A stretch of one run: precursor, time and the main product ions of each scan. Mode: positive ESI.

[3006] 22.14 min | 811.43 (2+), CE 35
736.65  100
680.13  59
1164.63  18
737.58  18
788.24  16
666.21  14
681.13  11
1165.62  11
1221.61  8
722.38  7
1065.59  7
728.10  5
793.43  5
1222.70  5

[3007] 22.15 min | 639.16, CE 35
207.13  100
607.40  89
620.87  59
585.23  26
608.33  20
181.07  16
586.15  16
206.49  14
427.33  12
440.64  11
208.20  11
397.24  10
395.38  10
415.04  9

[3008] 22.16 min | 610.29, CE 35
397.30  100
448.32  96
398.32  28
449.26  25
577.36  22
195.05  19
365.23  15
436.29  13
368.24  10
236.12  9
396.40  8
578.41  7
591.28  5
592.35  5

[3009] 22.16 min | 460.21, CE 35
313.20  100
314.32  14
442.28  10
331.18  5
325.09  2

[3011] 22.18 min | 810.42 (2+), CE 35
736.39  100
737.03  92
680.11  84
666.14  30
1164.65  29
722.72  26
788.56  20
787.89  19
681.08  19
1165.56  14
793.13  13
737.97  12
1065.60  12
1221.56  12

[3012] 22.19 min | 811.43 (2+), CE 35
736.67  100
680.10  46
737.57  20
1164.61  20
722.66  15
666.23  15
788.08  15
681.02  13
793.27  11
1165.63  10
1222.52  10
1065.51  7
1221.51  7
1066.58  5

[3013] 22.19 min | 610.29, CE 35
397.23  100
448.28  95
398.29  27
449.29  23
577.34  20
195.19  15
365.22  14
368.29  13
436.27  12
236.28  8
578.33  8
366.20  6
395.34  4
450.33  4

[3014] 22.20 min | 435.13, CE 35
273.12  100
274.18  7
417.23  2

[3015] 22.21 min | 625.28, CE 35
607.31  100
413.25  52
608.31  33
395.30  24
593.37  15
414.40  13
381.32  9
411.27  6
195.17  6
396.33  5
594.40  4
363.34  3
450.49  3
352.33  2

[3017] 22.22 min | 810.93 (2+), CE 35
737.12  100
736.31  85
679.82  51
680.59  46
788.03  27
1164.52  25
723.12  18
665.87  18
1165.61  16
722.42  14
666.63  14
793.25  14
1221.60  13
1065.54  12

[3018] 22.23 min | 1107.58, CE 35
615.34  100
421.51  54
439.24  51
597.43  43
457.31  38
633.06  32
579.35  24
1051.67  13
969.22  11
571.56  11
381.39  11
863.05  11
403.43  10
841.31  10

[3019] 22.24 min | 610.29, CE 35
397.22  100
448.29  97
449.29  24
577.27  23
398.27  22
436.19  15
365.32  15
195.18  13
578.37  10
368.32  9
236.25  7
366.23  5
450.33  4
592.39  4

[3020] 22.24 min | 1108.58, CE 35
615.27  100
457.30  67
439.28  54
421.41  52
616.43  33
632.86  26
440.31  21
597.46  20
571.24  16
613.26  15
1051.81  14
458.42  13
631.33  13
423.53  12

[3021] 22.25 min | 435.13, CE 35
273.13  100
274.11  6

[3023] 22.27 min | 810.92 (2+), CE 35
736.64  100
680.10  63
1164.55  20
666.22  19
737.61  19
723.05  13
1165.62  12
1065.51  11
681.13  11
788.73  11
787.96  10
1221.62  9
793.18  8
722.38  7

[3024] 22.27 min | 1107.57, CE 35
615.33  100
597.22  78
439.40  76
457.28  63
421.45  41
994.57  33
571.44  26
667.38  22
579.40  18
765.37  18
668.26  17
795.09  16
535.38  16
1050.83  16

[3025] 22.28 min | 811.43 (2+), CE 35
736.39  100
737.10  99
679.83  68
680.59  51
1164.62  31
1165.64  22
1221.62  18
722.43  17
723.14  17
787.85  16
666.64  15
788.59  15
1065.49  14
727.67  14

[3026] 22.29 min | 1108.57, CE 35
439.24  100
457.31  91
615.22  84
597.27  66
421.25  59
616.19  40
1051.81  39
458.31  25
422.38  22
634.13  18
579.31  16
785.97  13
768.83  13
730.68  12

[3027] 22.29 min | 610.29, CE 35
448.26  100
397.32  89
398.36  28
577.36  26
449.30  21
195.10  18
436.20  13
365.24  12
396.49  9
368.34  8
578.33  8
236.15  7
366.21  5
592.26  5

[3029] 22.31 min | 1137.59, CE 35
1081.72  100
615.27  85
457.35  79
439.32  44
1121.71  43
421.49  30
597.35  18
975.19  15
794.92  13
579.48  11
1053.63  9
409.56  7
458.32  6
501.06  5

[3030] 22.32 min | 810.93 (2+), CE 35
736.36  100
680.08  86
736.99  71
737.74  31
1164.60  30
722.61  29
788.17  28
666.63  21
1221.56  18
681.01  17
1065.52  14
1165.57  14
665.83  13
793.20  13

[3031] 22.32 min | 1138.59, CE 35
615.26  100
1081.66  87
457.30  82
439.29  44
1082.65  41
421.38  38
597.32  36
1121.70  34
616.30  26
975.17  20
794.79  17
458.38  16
633.29  12
1122.74  12

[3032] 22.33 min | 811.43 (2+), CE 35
736.37  100
737.10  90
680.48  63
679.81  42
1164.55  29
788.06  27
722.67  20
789.08  14
1165.57  14
665.88  11
666.55  11
1065.55  10
727.85  10
1221.53  10

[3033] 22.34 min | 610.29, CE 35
397.22  100
448.26  93
398.34  26
449.24  21
577.32  20
195.11  14
436.16  13
365.26  11
368.24  9
578.33  8
236.12  8
450.30  5
366.26  5
592.25  3

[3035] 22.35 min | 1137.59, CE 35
615.24  100
457.28  65
1081.80  51
439.27  42
421.37  22
597.35  21
1121.70  20
579.53  12
633.27  9
777.00  9
974.86  8
795.17  7
1081.14  7
794.44  5

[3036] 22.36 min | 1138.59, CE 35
615.22  100
457.25  72
1081.65  59
439.34  36
1121.61  25
421.43  25
616.31  22
1082.68  21
597.30  20
458.34  17
975.05  16
794.82  13
633.24  11
1122.73  11

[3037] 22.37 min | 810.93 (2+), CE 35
680.10  100
737.10  92
736.38  89
788.12  32
1164.56  26
722.61  18
681.11  17
665.88  16
666.60  15
1165.58  15
1065.48  15
793.23  14
1221.55  14
727.83  10

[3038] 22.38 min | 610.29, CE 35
397.30  100
448.22  100
398.36  28
577.38  22
449.26  21
365.27  16
436.20  15
195.16  14
368.31  11
396.41  8
236.25  7
578.33  6
450.30  5
592.32  5

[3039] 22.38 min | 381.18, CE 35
312.03  100
313.09  12
314.05  10
363.01  4

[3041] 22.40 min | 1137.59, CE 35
1081.61  100
615.30  61
439.33  33
1121.69  31
457.40  25
421.53  21
597.34  18
794.47  10
633.34  7
579.25  7
1053.68  7
975.20  6
403.49  6
1010.60  5

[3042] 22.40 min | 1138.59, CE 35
1081.66  100
1082.62  56
1121.65  46
615.27  44
457.24  40
439.42  24
1122.63  21
421.43  17
616.34  10
597.32  9
794.60  8
458.40  7
975.09  7
1053.79  5

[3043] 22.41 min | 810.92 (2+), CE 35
736.64  100
680.10  56
737.54  19
1164.57  19
666.10  19
722.71  16
681.04  13
788.56  13
1165.63  12
787.90  10
1221.64  10
1065.53  9
793.63  8
1222.63  6

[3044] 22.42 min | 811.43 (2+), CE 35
736.62  100
679.89  38
680.52  30
737.57  28
1164.64  19
722.58  18
788.23  16
666.07  14
1165.62  13
1065.56  8
1221.60  8
727.81  6
1066.57  6
792.98  6

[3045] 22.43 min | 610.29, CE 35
448.30  100
397.31  96
449.28  27
577.27  25
398.28  22
436.20  17
195.06  17
365.28  12
368.26  11
396.50  10
578.37  8
236.32  7
592.29  4
450.25  4

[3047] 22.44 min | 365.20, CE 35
329.04  100
319.17  34
301.14  30
347.10  18
330.01  5
283.34  2

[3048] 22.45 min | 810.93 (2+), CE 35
736.66  100
680.07  66
737.63  25
666.11  24
1164.62  21
722.65  16
1065.55  13
1165.63  12
1221.63  12
787.89  11
680.92  10
788.57  9
793.75  9
727.70  7

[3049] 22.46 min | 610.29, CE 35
448.25  100
397.32  93
398.27  23
577.28  20
449.25  18
195.05  15
365.23  14
436.20  11
368.21  9
396.56  8
236.21  7
578.39  7
366.25  5
399.27  4

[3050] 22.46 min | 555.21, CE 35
519.02  100
425.81  56
225.27  50
490.52  46
541.72  46
307.16  46
540.12  44
497.23  39
538.51  38
494.25  36
537.06  35
475.35  34
407.82  32
491.77  31

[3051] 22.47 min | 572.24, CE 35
242.91  100
225.15  69
387.05  66
541.63  52
368.81  46
351.21  27
206.93  23
368.02  19
554.35  14
386.34  10
542.48  9
561.64  8
555.04  7
492.17  5

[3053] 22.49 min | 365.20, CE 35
328.98  100
319.19  33
301.18  32
347.10  14
330.07  8
302.22  4
320.26  3
283.25  2
257.18  2

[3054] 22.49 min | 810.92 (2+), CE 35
736.67  100
680.12  53
1164.62  20
737.58  18
722.72  14
666.15  14
681.12  12
787.90  12
1165.60  10
1221.63  9
788.64  8
1065.53  8
727.76  7
793.27  6

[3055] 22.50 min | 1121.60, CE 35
1065.73  100
975.23  36
615.32  33
457.28  33
1105.69  22
421.53  19
439.25  16
1102.43  14
597.50  13
794.89  12
1103.58  11
994.67  8
863.58  7
666.35  6

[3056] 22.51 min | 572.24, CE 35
242.91  100
541.37  73
387.03  67
542.04  67
225.13  52
207.16  34
368.98  30
554.58  17
561.57  15
351.19  15
368.17  12
515.31  11
506.29  10
295.00  9

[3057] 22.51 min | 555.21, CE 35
533.65  100
409.49  71
207.10  71
505.24  63
243.31  62
491.36  48
270.97  47
526.32  46
307.29  37
548.34  37
420.90  35
472.50  35
357.28  34
462.63  31

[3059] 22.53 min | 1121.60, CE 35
1065.77  100
975.10  30
615.33  27
1105.81  26
457.38  25
439.30  17
994.61  11
421.47  10
1102.63  10
794.90  8
1103.63  8
597.32  6
1101.97  5
666.40  5

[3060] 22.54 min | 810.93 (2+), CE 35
736.62  100
680.08  57
737.53  24
666.09  20
788.14  18
1164.67  18
722.65  14
681.14  13
1165.62  11
1065.50  10
1221.55  8
1222.63  8
727.91  7
793.05  7

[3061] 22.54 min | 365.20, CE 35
329.08  100
319.14  33
301.19  32
347.14  15
330.09  8
320.20  3
302.20  2
283.26  2
348.26  2

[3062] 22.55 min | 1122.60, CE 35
1065.71  100
1066.79  44
615.32  26
1105.71  26
975.17  24
457.27  23
1106.78  14
439.37  11
994.57  10
616.32  7
421.36  6
1037.53  5
976.17  5
794.86  5

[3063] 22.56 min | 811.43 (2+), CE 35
737.14  100
736.38  82
679.94  48
680.64  40
1164.62  32
666.11  24
788.16  22
723.17  14
1165.66  13
722.46  12
1221.63  11
793.29  10
1065.58  10
727.74  7

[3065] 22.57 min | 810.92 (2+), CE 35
736.67  100
679.87  37
680.58  36
666.09  22
737.54  21
1164.49  18
788.16  17
722.62  16
793.42  13
1165.48  11
1065.60  11
1221.60  10
666.99  8
723.48  7

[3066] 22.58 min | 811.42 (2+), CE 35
736.65  100
680.15  57
737.58  25
666.13  20
788.17  20
1164.60  18
722.72  17
681.08  13
1165.60  12
1065.63  8
1221.64  7
727.56  7
793.22  7
789.10  6

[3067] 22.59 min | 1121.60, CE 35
1065.66  100
1105.76  19
1102.42  10
1103.47  7
994.71  6
1037.75  5
969.72  5
615.21  5
1045.62  4
439.44  4
665.42  3
1095.71  3
666.58  3
1093.80  3

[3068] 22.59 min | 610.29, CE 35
448.31  100
397.28  93
398.30  23
577.32  23
449.36  22
436.16  14
195.08  13
368.29  12
365.32  12
578.33  7
236.17  7
437.27  4
366.37  4
434.30  4

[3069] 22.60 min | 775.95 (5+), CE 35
945.24  100
937.51  32
944.54  32
951.81  25
936.56  20
941.47  10
942.43  9
952.46  9
927.15  8
760.70  7
940.51  7
930.52  5
749.60  5
938.62  5

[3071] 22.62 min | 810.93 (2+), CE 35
736.66  100
680.03  54
737.71  17
1164.58  14
788.13  13
666.65  13
681.15  12
665.94  12
722.56  11
1165.57  11
1221.60  9
727.78  8
792.83  8
788.87  7

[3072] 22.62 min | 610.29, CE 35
448.29  100
397.30  93
449.30  27
398.28  26
577.37  23
436.31  16
195.15  13
365.24  12
236.19  9
578.38  9
368.29  9
396.57  8
366.34  5
395.34  5

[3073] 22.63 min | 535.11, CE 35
287.09  100
288.20  13

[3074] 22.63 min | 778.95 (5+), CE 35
949.13  100
955.93  17
941.72  8
931.05  8
946.01  8
945.30  7
944.39  6
936.85  5
937.94  5
953.07  5
933.56  4
905.97  4
956.82  4
890.93  3

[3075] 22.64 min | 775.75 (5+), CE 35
945.00  100
936.93  31
952.16  23
941.65  14
938.08  12
927.01  11
951.39  11
946.06  9
930.11  8
942.42  6
749.76  5
894.71  4
940.66  4
932.52  4

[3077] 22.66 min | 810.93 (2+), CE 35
736.66  100
679.82  31
680.59  30
1164.60  16
737.54  14
722.70  14
788.16  13
1165.66  11
1221.57  9
666.62  9
665.85  9
727.75  7
1065.60  7
793.66  6

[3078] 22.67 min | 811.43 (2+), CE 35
736.65  100
680.10  55
737.59  23
1164.58  20
788.15  19
681.06  15
1165.59  13
723.24  12
666.61  11
665.88  10
793.21  8
1065.60  8
722.38  8
1221.64  8

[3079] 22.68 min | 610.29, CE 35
397.25  100
448.28  92
449.33  28
577.32  23
398.34  21
436.18  16
195.18  16
365.19  12
578.36  10
236.30  9
368.26  8
366.26  4
592.32  4
395.28  4

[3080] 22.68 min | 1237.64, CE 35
1091.03  100
599.22  92
423.26  80
581.30  60
441.20  59
617.12  57
599.95  19
458.57  18
422.25  17
602.69  13
766.86  13
447.28  12
737.01  11
1091.95  9

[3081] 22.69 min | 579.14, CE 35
367.40  100
560.80  96
433.38  64
177.14  59
549.30  42
558.86  29
385.16  26
547.65  21
368.32  21
393.35  19
431.28  17
562.06  17
520.79  15
195.26  14

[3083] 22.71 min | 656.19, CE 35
207.16  100
621.10  87
414.92  26
620.48  20
441.06  14
638.39  7
397.27  6
331.12  4
432.66  3

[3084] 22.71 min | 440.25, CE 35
294.92  100
258.97  49
276.92  16
163.05  14
241.12  12
243.24  12
272.98  9
217.04  9
145.11  6
225.25  6
223.11  6
404.98  5
312.65  5
255.13  5

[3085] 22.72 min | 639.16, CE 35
207.16  100
620.92  57
415.17  21
181.18  20
607.36  19
608.38  13
440.94  8
594.77  7
208.23  7
206.27  7
395.42  6
613.40  6
423.21  6
410.28  6

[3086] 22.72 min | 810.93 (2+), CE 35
736.42  100
680.07  95
737.06  90
666.12  32
1164.56  30
722.75  29
788.18  28
680.99  22
1165.59  17
1221.63  16
1065.51  14
1222.64  10
994.49  9
738.01  8

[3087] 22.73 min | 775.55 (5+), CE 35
945.09  100
936.98  36
951.89  30
944.41  10
941.43  10
937.88  9
927.21  8
952.60  6
940.59  6
946.16  5
950.70  5
756.07  5
942.51  5
901.55  5

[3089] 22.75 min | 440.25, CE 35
294.92  100
258.97  53
276.98  14
243.14  12
163.03  11
216.99  10
273.12  10
241.11  9
225.25  8
312.74  7
145.04  7
404.76  6
255.17  4
237.27  3

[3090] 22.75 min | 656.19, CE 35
207.13  100
621.08  80
415.02  35
440.96  17
397.15  12
638.47  7
443.14  7
620.40  6
432.70  5
637.51  3
639.24  2
608.27  2
192.23  2

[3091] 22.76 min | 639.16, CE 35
207.15  100
620.94  48
415.00  17
607.28  15
608.05  7
396.93  6
386.30  6
181.10  6
427.43  6
613.41  5
448.28  5
395.23  4
248.86  4
303.33  4

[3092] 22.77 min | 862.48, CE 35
440.09  100
776.17  13
294.97  11
259.00  4
601.84  2

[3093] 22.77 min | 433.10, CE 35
415.17  100
181.23  40
397.12  23
414.31  18
410.90  6
271.13  6
395.53  5
416.30  5
413.19  4
155.06  3
158.21  3
293.28  3
198.60  3
199.25  3

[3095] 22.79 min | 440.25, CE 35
294.97  100
258.99  40
243.09  14
277.04  14
162.94  12
241.13  11
273.10  10
217.00  9
145.07  6
225.22  6
404.67  5
223.03  5
312.84  4
255.16  4

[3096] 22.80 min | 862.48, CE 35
440.07  100
775.98  10
295.08  9
259.12  5

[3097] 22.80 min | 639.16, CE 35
207.08  100
620.91  39
607.49  29
181.10  14
415.15  9
206.07  9
427.40  8
397.35  8
608.60  7
441.17  6
442.59  4
622.32  4
620.31  4
420.11  4

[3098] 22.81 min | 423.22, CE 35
295.09  100
259.07  34
404.58  32
390.99  29
243.23  23
405.43  21
294.45  16
392.01  11
273.20  10
145.09  9
225.33  9
249.01  8
216.87  8
277.00  8

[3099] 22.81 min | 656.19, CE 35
207.09  100
620.97  82
415.13  26
440.84  16
638.49  11
397.19  10
443.05  9
432.63  5
548.29  4
443.94  4
414.08  3
579.10  3
608.47  3
423.22  3

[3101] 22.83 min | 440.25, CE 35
294.94  100
258.95  56
163.07  16
276.97  16
240.97  12
243.32  10
217.03  9
225.19  8
145.11  6
273.15  5
242.72  5
255.20  5
222.95  5
405.09  3

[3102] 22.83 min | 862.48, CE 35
776.35  100
440.18  85
294.83  14
777.30  11
313.11  6
770.80  6
778.24  5
259.10  5
405.18  5
843.60  4
761.98  4
404.46  3
579.18  3
277.05  3

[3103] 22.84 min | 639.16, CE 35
207.11  100
621.03  51
608.48  23
607.38  20
415.24  19
619.87  13
192.10  11
180.95  7
613.70  7
397.21  7
395.34  6
477.77  6
440.92  5
596.33  5

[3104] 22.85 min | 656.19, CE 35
620.97  100
207.11  82
415.02  30
440.97  18
638.44  8
192.11  4
397.18  3
423.24  3
432.91  3
608.03  2
609.23  2
639.20  2

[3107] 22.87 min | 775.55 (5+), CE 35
945.19  100
936.79  21
951.75  12
952.42  12
937.74  12
927.33  10
941.19  9
749.77  4
944.30  4
930.02  3
940.17  2
932.32  2
756.09  2
916.63  2

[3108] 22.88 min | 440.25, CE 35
294.95  100
259.01  53
276.98  18
163.02  14
241.07  13
243.21  12
217.04  10
273.17  9
225.23  8
404.77  7
145.12  5
313.07  5
255.05  4
237.20  4

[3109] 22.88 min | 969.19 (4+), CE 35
1201.62  100
923.10  70
1192.65  38
918.85  29
1259.63  25
944.76  21
946.63  17
1191.73  17
1186.58  16
951.33  16
1139.24  16
1250.21  16
923.96  15
939.64  15

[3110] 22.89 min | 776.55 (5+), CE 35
945.32  100
937.30  32
944.55  27
951.90  23
936.60  14
952.68  10
926.87  8
940.86  8
941.66  6
927.70  6
749.87  5
938.18  4
756.22  4
916.92  3

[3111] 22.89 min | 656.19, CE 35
620.91  100
207.15  89
415.01  22
397.19  9
579.08  9
441.10  8
638.24  6
619.66  5
414.33  4
433.31  4
432.44  4
608.42  4
294.16  2
310.20  2

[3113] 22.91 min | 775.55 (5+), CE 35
944.84  100
945.61  70
937.00  45
952.00  31
937.81  22
926.98  16
941.38  12
952.80  10
927.82  10
755.75  8
940.51  7
894.24  6
936.26  6
942.22  5

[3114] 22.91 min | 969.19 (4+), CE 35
1201.95  100
923.20  53
1201.10  43
1191.89  26
918.59  25
945.44  25
1192.76  23
1139.36  20
1260.07  19
1254.53  19
924.10  18
940.05  18
916.17  18
937.89  17

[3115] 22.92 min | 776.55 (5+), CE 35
945.22  100
937.31  29
951.94  28
927.20  11
936.58  11
944.46  10
941.56  6
952.80  5
749.89  4
940.75  3
733.28  3
894.46  3
898.37  3
750.66  3

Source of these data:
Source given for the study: Glycine max
Acquired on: LTQ-FT (Thermo Fisher Scientific)
Run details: tissue: green seed; cultivar: Tanbakuro; organism: Glycine max
Title: Comparison of seed metabolites among soybean varieties
Repository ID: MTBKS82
